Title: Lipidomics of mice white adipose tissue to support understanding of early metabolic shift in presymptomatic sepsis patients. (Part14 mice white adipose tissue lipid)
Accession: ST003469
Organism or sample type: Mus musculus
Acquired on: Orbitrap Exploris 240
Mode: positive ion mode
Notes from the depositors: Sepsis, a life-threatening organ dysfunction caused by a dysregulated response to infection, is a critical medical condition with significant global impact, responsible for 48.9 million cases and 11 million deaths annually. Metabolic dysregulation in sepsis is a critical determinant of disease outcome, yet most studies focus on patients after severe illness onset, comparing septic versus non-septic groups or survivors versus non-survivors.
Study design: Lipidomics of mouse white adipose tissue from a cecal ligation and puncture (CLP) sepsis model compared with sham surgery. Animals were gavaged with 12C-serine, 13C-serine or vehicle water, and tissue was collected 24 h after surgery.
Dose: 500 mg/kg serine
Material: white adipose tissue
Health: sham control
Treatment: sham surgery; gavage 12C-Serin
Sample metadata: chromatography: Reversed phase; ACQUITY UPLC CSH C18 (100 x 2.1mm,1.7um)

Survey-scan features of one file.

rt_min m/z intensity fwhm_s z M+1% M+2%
1.45 576.332 4.7e5 5 - - -
1.45 552.196 4.0e5 5 - - -
1.45 524.164 3.3e5 5 - - -
1.46 468.389 7.3e5 4 - - -
1.46 399.310 5.5e5 3 - - -
1.46 438.379 3.5e5 11 - - -
1.46 228.105 1.8e5 8 - - -
1.47 636.424 4.7e5 5 - - -
1.47 462.378 1.7e5 3 - - -
1.48 424.363 6.7e5 4 1 27 -
1.49 487.352 1.0e6 4 1 25 -
1.49 295.263 1.9e5 5 - - -
1.51 335.256 1.8e5 4 - - -
1.52 363.310 5.4e5 4 1 19 -
1.52 380.337 3.4e5 4 1 29 -
1.52 263.237 1.6e5 5 - - -
1.53 523.097 1.1e6 3 1 44 27
1.53 540.124 7.7e5 4 1 50 34
1.53 686.574 4.3e5 3 1 47 -
1.53 324.290 4.1e5 3 1 22 -
1.53 431.068 3.7e5 4 1 39 25
1.53 387.205 3.4e5 4 1 23 -
1.53 568.155 2.9e5 3 1 52 42
1.53 279.232 1.8e5 15 - - -
1.53 506.087 1.8e5 4 - - -
1.56 412.379 9.4e5 4 1 26 -
1.57 355.070 1.4e6 4 1 28 -
1.57 319.284 5.0e5 4 1 17 -
1.57 373.080 3.0e5 3 1 26 18
1.57 333.300 2.0e5 11 1 24 -
1.57 336.311 1.5e5 4 - - -
1.59 710.395 1.5e6 4 1 41 8
1.59 682.363 1.1e6 3 1 40 10
1.59 637.305 7.5e5 4 1 31 9
1.59 696.380 2.8e5 4 1 37 -
1.59 680.348 2.1e5 3 1 50 -
1.62 333.240 2.1e5 5 1 23 -
1.63 311.258 3.7e5 15 - - -
1.64 926.642 1.6e5 3 1 46 -
1.68 532.421 4.4e5 4 1 34 -
